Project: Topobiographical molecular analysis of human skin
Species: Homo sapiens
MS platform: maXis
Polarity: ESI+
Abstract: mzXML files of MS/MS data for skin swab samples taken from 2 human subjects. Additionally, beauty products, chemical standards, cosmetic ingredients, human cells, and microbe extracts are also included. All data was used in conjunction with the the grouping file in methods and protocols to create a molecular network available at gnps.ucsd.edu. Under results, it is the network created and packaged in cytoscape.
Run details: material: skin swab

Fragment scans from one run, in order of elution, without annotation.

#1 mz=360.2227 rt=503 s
'163.076': 100 / '105.033': 36 / '164.079': 11 / '106.038': 4.

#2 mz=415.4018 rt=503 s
'397.345': 100 / '413.372': 90 / '159.113': 86 / '396.371': 75 / '413.292': 67 / '105.070': 53 / '252.186': 53 / '179.139': 51 / '97.101': 49 / '106.074': 49.

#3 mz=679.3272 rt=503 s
'365.136': 100 / '337.103': 34 / '366.140': 17 / '338.108': 14 / '283.263': 7 / '367.134': 3 / '173.155': 3.

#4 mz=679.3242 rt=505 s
'365.136': 100 / '337.102': 37 / '366.137': 29 / '338.109': 14 / '283.258': 7 / '199.148': 4 / '677.460': 3.

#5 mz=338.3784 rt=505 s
'321.315': 100 / '303.305': 40 / '322.316': 21 / '128.106': 21 / '240.228': 19 / '170.156': 18 / '198.188': 18 / '226.212': 18 / '109.099': 17 / '137.134': 16.

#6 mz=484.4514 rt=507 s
'211.132': 100 / '193.123': 33 / '212.136': 15 / '175.109': 12 / '133.100': 11 / '101.062': 9 / '99.045': 8 / '141.114': 6 / '481.375': 6 / '466.380': 5.

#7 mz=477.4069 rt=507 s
'155.100': 100 / '359.277': 62 / '375.317': 59 / '223.095': 56 / '337.112': 56 / '434.044': 54 / '443.343': 54 / '465.091': 54 / '475.296': 54 / '268.281': 51.

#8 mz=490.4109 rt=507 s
'233.115': 100 / '191.111': 48 / '475.383': 46 / '387.255': 45 / '235.130': 41 / '323.266': 41 / '451.358': 39 / '145.103': 34 / '338.121': 34 / '487.367': 29.

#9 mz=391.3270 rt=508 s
'149.023': 100 / '121.028': 25 / '167.033': 24 / '159.116': 16 / '113.129': 15 / '131.085': 14 / '145.101': 13 / '133.098': 12 / '150.029': 12 / '329.322': 11.

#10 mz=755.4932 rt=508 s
'365.136': 100 / '366.140': 22 / '752.571': 13 / '751.568': 11 / '289.240': 8 / '755.489': 7 / '214.150': 7 / '753.534': 7 / '367.127': 6 / '231.197': 6.

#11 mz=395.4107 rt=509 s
'159.116': 100 / '145.101': 89 / '133.101': 81 / '241.196': 54 / '105.070': 50 / '131.087': 43 / '213.163': 42 / '147.117': 41 / '255.211': 39 / '275.273': 36.

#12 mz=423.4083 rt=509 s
'327.267': 100 / '219.174': 58 / '205.195': 51 / '328.271': 50 / '105.070': 35 / '109.101': 35 / '339.268': 32 / '119.084': 31 / '193.157': 31 / '133.101': 28.

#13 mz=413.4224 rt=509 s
'395.366': 100 / '396.368': 38 / '173.130': 25 / '411.359': 25 / '201.165': 22 / '160.117': 20 / '119.085': 18 / '175.148': 18 / '200.155': 18 / '177.125': 17.

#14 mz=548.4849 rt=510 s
'539.914': 100 / '540.413': 100 / '295.226': 56 / '542.389': 48 / '173.154': 40 / '540.921': 29 / '542.886': 26 / '277.216': 22 / '327.761': 22 / '543.386': 21.

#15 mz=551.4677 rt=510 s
'548.427': 100 / '548.927': 83 / '540.411': 82 / '295.225': 78 / '539.911': 76 / '277.215': 66 / '542.394': 63 / '549.424': 53 / '173.155': 37 / '540.915': 34.

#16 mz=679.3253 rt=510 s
'365.136': 100 / '337.103': 46 / '366.139': 29 / '338.106': 11 / '283.262': 5 / '367.137': 5 / '677.614': 4 / '676.607': 4 / '339.114': 3 / '677.462': 3.

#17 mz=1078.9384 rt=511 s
'127.077': 100 / '325.141': 93 / '319.115': 82 / '335.213': 82 / '115.109': 79 / '231.201': 79 / '239.127': 79 / '126.062': 75 / '173.150': 75 / '347.270': 75.

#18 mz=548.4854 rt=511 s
'539.913': 100 / '540.413': 56 / '337.102': 52 / '542.394': 46 / '540.922': 35 / '546.387': 28 / '173.152': 22 / '301.219': 21 / '115.112': 21 / '298.737': 21.

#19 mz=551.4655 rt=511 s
'548.427': 100 / '548.930': 90 / '540.415': 73 / '542.390': 52 / '549.431': 51 / '540.915': 51 / '539.915': 47 / '173.152': 41 / '549.931': 37 / '115.111': 34.

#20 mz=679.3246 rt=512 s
'365.136': 100 / '337.104': 66 / '366.141': 29 / '338.107': 11 / '284.266': 8 / '283.264': 8 / '677.493': 6 / '367.142': 5 / '407.209': 5 / '676.596': 4.

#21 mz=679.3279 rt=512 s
'365.136': 100 / '337.104': 50 / '366.140': 23 / '338.108': 13 / '283.261': 8 / '367.146': 6 / '339.107': 5 / '676.619': 4 / '677.609': 4.

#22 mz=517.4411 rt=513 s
'177.091': 100 / '233.112': 81 / '151.076': 76 / '305.292': 57 / '261.143': 56 / '341.293': 46 / '307.220': 44 / '367.234': 44 / '515.365': 44 / '468.386': 43.

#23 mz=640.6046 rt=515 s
'623.509': 100 / '624.514': 36 / '424.367': 30 / '173.152': 29 / '233.172': 29 / '185.133': 28 / '423.360': 25 / '133.089': 20 / '245.138': 19 / '371.225': 19.

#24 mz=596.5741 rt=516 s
'579.483': 100 / '580.481': 58 / '177.118': 37 / '327.203': 29 / '133.085': 24 / '561.417': 23 / '423.358': 22 / '593.450': 20 / '405.353': 19 / '576.522': 19.

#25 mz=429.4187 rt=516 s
'411.362': 100 / '427.355': 61 / '226.952': 26 / '409.352': 25 / '427.304': 22 / '159.114': 21 / '393.350': 21 / '412.361': 20 / '413.356': 20 / '239.176': 19.

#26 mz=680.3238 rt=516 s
'365.135': 100 / '337.104': 54 / '366.140': 23 / '338.106': 14 / '367.139': 5 / '339.113': 3 / '307.259': 3 / '383.209': 3.

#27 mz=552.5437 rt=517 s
'535.455': 100 / '283.172': 26 / '221.137': 18 / '177.115': 14 / '536.462': 13 / '341.352': 12 / '550.387': 12 / '385.376': 11 / '447.396': 11 / '205.109': 10.

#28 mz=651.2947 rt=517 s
'337.104': 100 / '338.106': 20 / '649.483': 12 / '649.449': 7 / '295.204': 5 / '141.115': 5 / '159.112': 5 / '339.111': 5 / '648.477': 5 / '255.233': 4.

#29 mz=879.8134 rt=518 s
'451.357': 100 / '469.370': 31 / '452.353': 28 / '365.137': 19 / '453.358': 19 / '91.050': 8 / '534.386': 8 / '123.079': 8 / '311.293': 8 / '385.223': 8.

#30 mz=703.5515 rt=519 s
'365.136': 100 / '366.136': 17 / '700.512': 11 / '105.032': 10 / '309.279': 10 / '163.077': 8 / '700.440': 6 / '700.006': 6 / '151.032': 6 / '323.888': 5.

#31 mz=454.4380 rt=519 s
'436.378': 100 / '437.379': 30 / '438.381': 8 / '452.480': 5 / '111.115': 4 / '141.111': 4 / '408.341': 4 / '196.133': 3 / '210.148': 3 / '406.365': 3.

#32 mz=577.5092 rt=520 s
'568.933': 100 / '365.138': 87 / '337.104': 82 / '227.197': 81 / '243.178': 56 / '571.915': 56 / '173.151': 45 / '338.116': 45 / '571.412': 45 / '569.942': 44.

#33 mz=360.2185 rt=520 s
'163.075': 100 / '105.033': 34 / '164.078': 13 / '106.034': 4.

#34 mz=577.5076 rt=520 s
'568.934': 100 / '337.106': 80 / '571.911': 36 / '569.931': 32 / '569.433': 31 / '571.412': 31 / '227.197': 29 / '231.192': 24 / '298.745': 24 / '261.106': 24.

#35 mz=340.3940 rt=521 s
'163.075': 100 / '338.107': 70 / '105.033': 25 / '338.198': 6.

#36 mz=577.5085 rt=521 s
'568.935': 100 / '569.435': 67 / '337.108': 34 / '173.155': 32 / '569.932': 27 / '571.915': 25 / '365.126': 22 / '115.111': 17 / '269.718': 17 / '227.197': 15.

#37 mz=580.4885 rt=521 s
'577.950': 100 / '578.450': 95 / '577.444': 80 / '569.932': 56 / '571.414': 51 / '568.932': 48 / '569.435': 47 / '173.154': 38 / '117.091': 27 / '269.717': 24.

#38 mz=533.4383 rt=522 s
'227.212': 100 / '165.089': 94 / '527.386': 77 / '436.380': 74 / '499.293': 74 / '401.321': 71 / '530.338': 71 / '332.228': 68 / '350.256': 68 / '531.371': 68.

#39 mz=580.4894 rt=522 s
'577.948': 100 / '577.447': 95 / '569.433': 72 / '568.932': 51 / '578.449': 39 / '571.410': 35 / '173.153': 33 / '117.091': 25 / '570.438': 23 / '571.911': 22.

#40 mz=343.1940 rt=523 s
'163.075': 100 / '105.034': 38 / '341.359': 19 / '164.077': 17 / '340.358': 16 / '323.234': 6 / '117.093': 6 / '136.117': 6 / '240.226': 6 / '293.207': 6.

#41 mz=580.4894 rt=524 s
'577.950': 100 / '577.449': 97 / '578.449': 51 / '569.436': 44 / '568.935': 38 / '173.154': 36 / '569.933': 32 / '571.411': 30 / '115.111': 25 / '233.176': 24.

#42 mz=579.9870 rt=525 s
'577.446': 100 / '577.950': 86 / '568.934': 68 / '569.439': 56 / '571.411': 43 / '173.154': 40 / '578.448': 36 / '115.111': 28 / '569.933': 23 / '571.912': 21.

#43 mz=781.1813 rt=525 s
'778.646': 100 / '365.137': 98 / '117.091': 69 / '283.264': 68 / '175.131': 51 / '173.154': 49 / '779.585': 49 / '233.175': 46 / '115.112': 44 / '231.196': 44.

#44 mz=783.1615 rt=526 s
'781.591': 100 / '781.095': 91 / '780.590': 90 / '117.091': 39 / '173.153': 23 / '231.201': 17 / '337.093': 16 / '365.135': 16 / '233.174': 15 / '313.278': 13.

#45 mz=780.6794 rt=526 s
'115.112': 100 / '365.138': 95 / '337.105': 81 / '173.154': 71 / '231.194': 71 / '338.105': 69 / '773.582': 66 / '778.637': 66 / '283.261': 58 / '117.091': 50.

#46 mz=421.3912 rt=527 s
'217.159': 100 / '218.162': 35 / '174.140': 31 / '337.107': 21 / '149.023': 18 / '220.121': 18 / '171.139': 17 / '202.137': 15 / '161.138': 14 / '119.086': 14.

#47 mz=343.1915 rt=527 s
'163.075': 100 / '105.033': 49 / '164.079': 16 / '109.066': 5 / '106.037': 5 / '107.039': 5 / '267.143': 5 / '311.212': 5 / '130.078': 5 / '335.108': 5.

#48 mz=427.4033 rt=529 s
'409.346': 100 / '410.351': 31 / '173.093': 18 / '411.351': 9 / '269.187': 9 / '391.333': 7 / '123.113': 6 / '133.097': 6 / '248.249': 5 / '425.293': 5.

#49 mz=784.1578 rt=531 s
'781.093': 100 / '781.593': 65 / '780.595': 38 / '173.154': 17 / '782.600': 16 / '337.103': 15 / '782.091': 13 / '471.307': 12 / '365.135': 12 / '117.092': 11.

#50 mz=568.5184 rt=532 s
'295.190': 100 / '277.180': 49 / '195.099': 48 / '296.191': 30 / '153.094': 16 / '167.106': 16 / '177.091': 15 / '107.085': 14 / '213.114': 13 / '151.119': 13.

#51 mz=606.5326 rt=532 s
'423.357': 100 / '597.953': 45 / '598.460': 35 / '366.144': 31 / '115.110': 30 / '365.132': 25 / '261.105': 21 / '600.440': 20 / '173.155': 18 / '272.194': 17.

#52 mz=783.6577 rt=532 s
'780.592': 100 / '781.094': 100 / '781.594': 66 / '173.153': 25 / '365.139': 15 / '231.196': 13 / '471.342': 12 / '115.111': 10 / '782.089': 9 / '337.105': 9.

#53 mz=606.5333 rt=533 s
'598.458': 100 / '423.362': 82 / '597.953': 75 / '598.958': 56 / '298.744': 48 / '173.154': 46 / '365.137': 44 / '600.433': 33 / '231.196': 32 / '366.141': 30.

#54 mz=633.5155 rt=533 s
'283.261': 100 / '284.270': 54 / '143.072': 39 / '337.107': 39 / '496.343': 38 / '107.084': 34 / '225.266': 34 / '295.161': 34 / '326.233': 33 / '411.363': 33.

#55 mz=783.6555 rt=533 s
'780.596': 100 / '781.093': 92 / '781.598': 59 / '782.095': 26 / '173.152': 21 / '115.110': 14 / '365.137': 13 / '231.196': 12 / '117.090': 11 / '337.105': 11.

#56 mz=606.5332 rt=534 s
'597.955': 100 / '598.457': 54 / '117.089': 35 / '600.429': 35 / '173.152': 30 / '598.954': 28 / '115.111': 26 / '600.934': 23 / '365.138': 22 / '233.176': 17.

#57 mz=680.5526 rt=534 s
'365.136': 100 / '337.106': 62 / '663.454': 41 / '366.138': 24 / '664.458': 23 / '383.143': 21 / '439.201': 20 / '327.077': 15 / '338.111': 13 / '495.263': 6.

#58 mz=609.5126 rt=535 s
'606.468': 100 / '606.970': 98 / '607.473': 76 / '597.955': 33 / '598.457': 28 / '600.436': 27 / '173.154': 25 / '295.228': 16 / '233.174': 15 / '607.970': 15.

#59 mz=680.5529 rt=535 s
'365.136': 100 / '663.454': 61 / '337.104': 49 / '383.140': 29 / '664.458': 28 / '439.201': 21 / '366.139': 17 / '327.078': 15 / '495.263': 12 / '338.108': 10.

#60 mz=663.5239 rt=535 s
'383.139': 100 / '439.204': 70 / '327.080': 54 / '607.390': 53 / '440.203': 32 / '661.468': 29 / '384.141': 28 / '608.390': 26 / '251.045': 26 / '328.077': 25.
